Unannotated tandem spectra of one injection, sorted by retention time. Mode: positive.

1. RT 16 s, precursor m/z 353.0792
353.084 [100] 351.072 [11] 318.057 [9] 294.851 [9] 273.079 [19] 264.991 [9] 251.008 [8] 234.055 [8] 190.917 [8] 183.049 [9] 171.019 [8] 112.897 [10] 97.027 [8] 85.032 [9]

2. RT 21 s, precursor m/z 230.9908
230.989 [40] 229.240 [45] 229.083 [100] 212.076 [91] 187.012 [38] 185.985 [41] 176.043 [48] 170.004 [52] 157.987 [48] 151.070 [36] 144.960 [38] 131.975 [79] 113.964 [83] 100.946 [34]

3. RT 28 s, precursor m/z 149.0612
149.061 [100] 130.085 [8] 130.053 [6] 122.021 [8] 107.993 [4] 105.046 [6]

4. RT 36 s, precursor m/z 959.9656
959.963 [84] 957.993 [23] 923.005 [15] 922.013 [100] 911.272 [24] 807.985 [15] 713.976 [18] 677.997 [15] 600.799 [15] 584.967 [13] 474.735 [13] 419.075 [16] 245.916 [13] 185.922 [17]

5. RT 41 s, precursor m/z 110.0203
110.022 [21] 106.012 [6] 105.022 [10] 98.011 [11] 96.010 [57] 87.005 [100]

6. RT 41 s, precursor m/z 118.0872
118.434 [5] 118.123 [14] 118.085 [100] 117.727 [10] 116.932 [6]

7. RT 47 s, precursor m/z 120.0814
120.080 [100] 103.054 [8]

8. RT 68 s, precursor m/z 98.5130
97.013 [68] 96.012 [61] 90.949 [45] 87.069 [50] 87.005 [100] 77.995 [61]

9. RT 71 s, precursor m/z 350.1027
350.104 [54] 333.271 [13] 265.937 [11] 261.047 [13] 223.053 [18] 221.061 [100] 176.003 [10] 175.013 [11] 146.029 [12] 130.047 [10] 126.046 [9] 121.033 [10] 118.033 [31] 102.002 [13]

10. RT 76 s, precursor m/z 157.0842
157.087 [100] 155.033 [5] 139.960 [6] 138.028 [9] 135.945 [10] 131.064 [8] 126.005 [11] 125.006 [36] 116.976 [12] 114.058 [6]

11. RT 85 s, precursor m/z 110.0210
110.022 [11] 108.022 [10] 105.015 [54] 99.950 [8] 99.004 [15] 98.018 [18] 97.954 [7] 96.010 [100] 87.005 [96] 86.000 [19]

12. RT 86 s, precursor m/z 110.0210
110.021 [15] 108.021 [16] 107.021 [12] 99.015 [57] 96.010 [100] 95.012 [12] 87.005 [94]

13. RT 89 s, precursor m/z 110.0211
105.013 [8] 99.015 [38] 98.019 [7] 97.010 [6] 96.010 [100] 95.986 [11] 95.010 [8] 87.007 [60]

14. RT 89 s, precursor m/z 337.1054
337.108 [100] 335.191 [3] 319.081 [2] 317.105 [2] 316.885 [2] 299.026 [2] 272.970 [2] 268.852 [2] 201.056 [2] 147.098 [3] 147.048 [25] 136.067 [2] 135.006 [2] 119.046 [2]

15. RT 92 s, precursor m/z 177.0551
177.057 [100] 156.982 [6] 146.034 [10] 145.026 [30] 135.108 [5] 131.930 [6] 117.033 [9] 114.972 [5] 106.043 [9]

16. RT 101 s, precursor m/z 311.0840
297.297 [15] 288.069 [52] 285.039 [25] 279.065 [100] 278.994 [14] 271.032 [14] 270.016 [17] 236.991 [14] 233.990 [12] 201.003 [16] 193.052 [38] 161.013 [17] 105.035 [24] 83.049 [27]

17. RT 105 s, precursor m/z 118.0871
118.087 [100] 106.991 [16] 106.021 [10]

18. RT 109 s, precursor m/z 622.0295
622.030 [100] 619.232 [4] 619.163 [5] 540.006 [13] 477.986 [7] 462.105 [5] 413.973 [5] 332.931 [5] 320.229 [5] 309.954 [8] 270.007 [6] 268.925 [7] 246.085 [4] 176.032 [5]

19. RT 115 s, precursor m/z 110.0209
110.022 [50] 99.016 [45] 98.017 [18] 96.011 [84] 88.955 [14] 87.005 [100] 86.008 [18] 77.041 [12]

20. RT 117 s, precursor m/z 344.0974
344.095 [7] 326.092 [14] 297.068 [8] 244.867 [6] 217.002 [9] 216.914 [5] 186.049 [6] 163.078 [16] 163.043 [5] 135.067 [12] 134.060 [100] 116.051 [5] 99.044 [8] 81.031 [6]

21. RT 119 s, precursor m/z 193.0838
193.087 [100] 189.055 [12] 183.024 [13] 178.921 [11] 169.982 [5] 168.979 [8] 165.005 [6] 151.991 [15] 141.970 [10] 135.045 [20] 116.983 [12]

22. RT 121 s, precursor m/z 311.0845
305.065 [9] 292.078 [15] 288.066 [67] 279.063 [15] 273.029 [11] 270.064 [15] 246.074 [21] 237.028 [19] 227.041 [19] 219.018 [14] 194.052 [33] 193.051 [100] 149.059 [15] 137.061 [11]

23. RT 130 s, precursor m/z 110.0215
99.016 [44] 98.017 [13] 97.006 [12] 96.009 [100] 87.006 [80] 86.011 [16]

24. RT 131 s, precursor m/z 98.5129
96.005 [81] 87.004 [100] 86.985 [40]

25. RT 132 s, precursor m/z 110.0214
99.949 [18] 99.013 [49] 98.012 [18] 96.011 [85] 95.976 [26] 95.013 [16] 90.947 [41] 87.002 [100] 86.007 [25] 81.066 [25] 78.001 [25]

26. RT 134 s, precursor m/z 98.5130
96.011 [59] 90.947 [44] 88.004 [17] 87.113 [21] 87.003 [100]

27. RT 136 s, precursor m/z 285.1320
285.134 [100] 281.887 [12] 264.107 [7] 262.951 [6] 257.061 [8] 228.931 [6] 227.045 [6] 220.025 [5] 214.082 [6] 171.003 [5] 138.994 [8] 115.043 [6] 84.960 [6] 79.056 [8]

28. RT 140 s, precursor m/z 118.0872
118.087 [100] 90.952 [12]

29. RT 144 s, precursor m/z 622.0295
622.030 [100] 612.272 [4] 585.536 [4] 558.025 [3] 540.004 [11] 478.000 [3] 415.972 [5] 331.957 [5] 311.955 [4] 301.966 [3] 254.926 [3] 179.068 [4] 132.988 [3] 125.991 [5]

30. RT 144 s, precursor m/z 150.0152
150.015 [100] 128.022 [31] 105.034 [34]

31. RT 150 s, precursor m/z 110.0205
105.878 [5] 99.014 [12] 96.010 [100] 87.005 [96] 86.983 [8] 86.008 [10]

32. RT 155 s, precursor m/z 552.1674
552.160 [54] 539.002 [9] 527.985 [10] 527.475 [9] 527.117 [10] 526.988 [34] 511.195 [14] 477.134 [18] 423.118 [26] 245.079 [21] 204.074 [24] 203.071 [100] 187.041 [19] 175.040 [14]

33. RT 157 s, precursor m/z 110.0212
105.017 [19] 100.945 [5] 99.948 [14] 99.013 [14] 98.014 [7] 97.013 [13] 96.036 [6] 96.010 [78] 87.005 [100] 86.007 [13] 85.992 [8]

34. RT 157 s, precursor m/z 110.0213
108.020 [16] 100.944 [15] 99.945 [13] 99.013 [30] 96.010 [100] 87.004 [98] 77.998 [15]

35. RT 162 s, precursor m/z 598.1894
598.181 [38] 527.186 [14] 512.899 [14] 477.687 [15] 468.706 [23] 436.127 [31] 430.687 [18] 337.100 [62] 291.033 [14] 274.073 [100] 273.073 [53] 247.055 [14] 236.010 [18] 153.019 [38]

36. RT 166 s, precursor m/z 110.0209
99.013 [18] 96.009 [100] 87.005 [76]

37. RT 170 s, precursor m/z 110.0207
110.019 [19] 99.013 [48] 97.012 [21] 96.011 [35] 87.004 [100] 85.993 [26] 77.999 [25]

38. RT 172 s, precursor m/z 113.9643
113.967 [81] 110.514 [37] 90.948 [100]

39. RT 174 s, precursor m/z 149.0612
149.059 [100] 144.986 [12] 136.996 [15] 132.003 [9] 130.086 [14] 130.006 [10] 122.070 [11] 122.019 [11] 121.041 [11] 120.054 [11] 120.023 [14] 108.965 [9] 106.040 [13] 105.035 [16]

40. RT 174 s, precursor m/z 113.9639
113.963 [100] 110.020 [54] 90.947 [76] 90.935 [56]

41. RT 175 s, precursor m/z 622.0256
622.030 [100] 558.005 [5] 540.016 [10] 538.030 [4] 477.987 [4] 380.886 [4] 352.946 [4] 333.950 [6] 311.948 [5] 287.951 [4] 285.963 [5] 269.933 [5] 266.993 [5] 229.925 [4]

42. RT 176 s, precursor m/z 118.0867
118.088 [100] 118.046 [7] 117.980 [9] 117.941 [8] 117.091 [9]

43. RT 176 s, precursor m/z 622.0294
622.031 [100] 546.643 [5] 540.004 [15] 415.976 [5] 393.975 [4] 349.972 [5] 337.099 [5] 332.219 [4] 329.961 [5] 289.946 [4] 227.929 [6] 186.965 [6] 135.086 [5] 119.054 [5]

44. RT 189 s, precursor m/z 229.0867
229.089 [100] 214.062 [8] 214.040 [3] 204.968 [4] 201.052 [6] 199.080 [3] 190.023 [3] 187.041 [4] 186.955 [4] 175.042 [22] 159.044 [8] 146.922 [3] 131.049 [4] 123.042 [3]

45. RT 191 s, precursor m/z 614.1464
614.146 [74] 581.156 [18] 580.145 [38] 306.076 [23] 290.061 [14] 289.053 [30] 275.080 [19] 274.058 [22] 273.059 [100] 258.036 [19] 249.036 [46] 189.058 [30] 177.034 [31] 173.062 [15]

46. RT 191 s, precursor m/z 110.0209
96.012 [39] 88.028 [14] 87.004 [100] 83.001 [12] 78.000 [4]

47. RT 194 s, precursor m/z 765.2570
742.246 [10] 703.229 [9] 702.213 [26] 701.276 [10] 701.217 [100] 701.095 [13] 581.166 [15] 537.189 [9] 483.208 [12] 475.238 [9] 457.228 [17] 455.196 [10] 453.203 [9] 385.163 [9]

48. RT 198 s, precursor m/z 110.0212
110.021 [18] 108.021 [24] 105.015 [44] 104.035 [11] 99.945 [21] 99.008 [31] 98.002 [24] 96.010 [100] 87.101 [19] 87.002 [96] 77.999 [21]

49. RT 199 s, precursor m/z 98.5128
96.011 [29] 92.951 [36] 87.004 [100]

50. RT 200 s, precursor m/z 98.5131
96.010 [91] 87.004 [100] 83.088 [22]

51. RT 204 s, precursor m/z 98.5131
96.009 [64] 87.006 [100]

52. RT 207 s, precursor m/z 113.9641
113.964 [100] 110.961 [5] 90.948 [16]

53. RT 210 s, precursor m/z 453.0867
453.088 [5] 245.084 [62] 225.097 [5] 204.076 [11] 203.072 [100] 188.043 [8] 187.038 [14] 175.039 [14]

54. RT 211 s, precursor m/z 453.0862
437.207 [5] 427.506 [5] 413.258 [4] 409.207 [6] 408.504 [4] 404.382 [5] 346.055 [5] 245.081 [39] 217.806 [5] 203.070 [100] 187.042 [11] 176.075 [6] 175.039 [9] 95.050 [5]

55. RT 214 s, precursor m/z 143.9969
143.996 [56] 132.046 [6] 127.039 [11] 125.987 [32] 122.020 [100] 121.967 [27] 120.025 [13] 115.962 [7] 104.011 [13] 102.971 [18] 99.047 [13] 98.887 [7] 97.106 [7] 84.960 [69]

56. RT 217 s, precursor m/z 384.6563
384.654 [100] 383.080 [10] 376.143 [10] 375.651 [30] 368.270 [9] 366.148 [19] 363.145 [9] 313.128 [20] 305.101 [8] 292.125 [9] 250.059 [9] 151.075 [9] 147.045 [12] 94.116 [8]

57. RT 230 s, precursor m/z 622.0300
622.030 [100] 612.039 [5] 550.953 [4] 547.244 [6] 540.006 [5] 498.139 [4] 477.980 [5] 423.217 [5] 382.174 [5] 245.939 [7] 243.942 [4] 219.173 [11] 208.969 [4] 178.058 [5]

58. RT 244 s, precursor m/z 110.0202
107.012 [17] 105.020 [20] 99.014 [44] 96.011 [100] 88.027 [17] 88.008 [35] 87.006 [83] 86.028 [23] 80.995 [18]

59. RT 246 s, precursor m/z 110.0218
99.012 [32] 96.010 [100] 87.006 [82]

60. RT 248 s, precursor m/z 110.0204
110.021 [32] 107.061 [17] 105.011 [29] 99.012 [29] 96.010 [100] 87.005 [97] 86.973 [13]

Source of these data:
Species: Citrus sinensis
Acquired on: maXis 4G
Preparation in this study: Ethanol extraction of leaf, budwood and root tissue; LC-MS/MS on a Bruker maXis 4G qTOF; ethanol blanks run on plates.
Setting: orchard grove
Disease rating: 4
Health: Sick
Extract: ethanol
Strain: Ruby Red scion
Material: Roots
Genotype: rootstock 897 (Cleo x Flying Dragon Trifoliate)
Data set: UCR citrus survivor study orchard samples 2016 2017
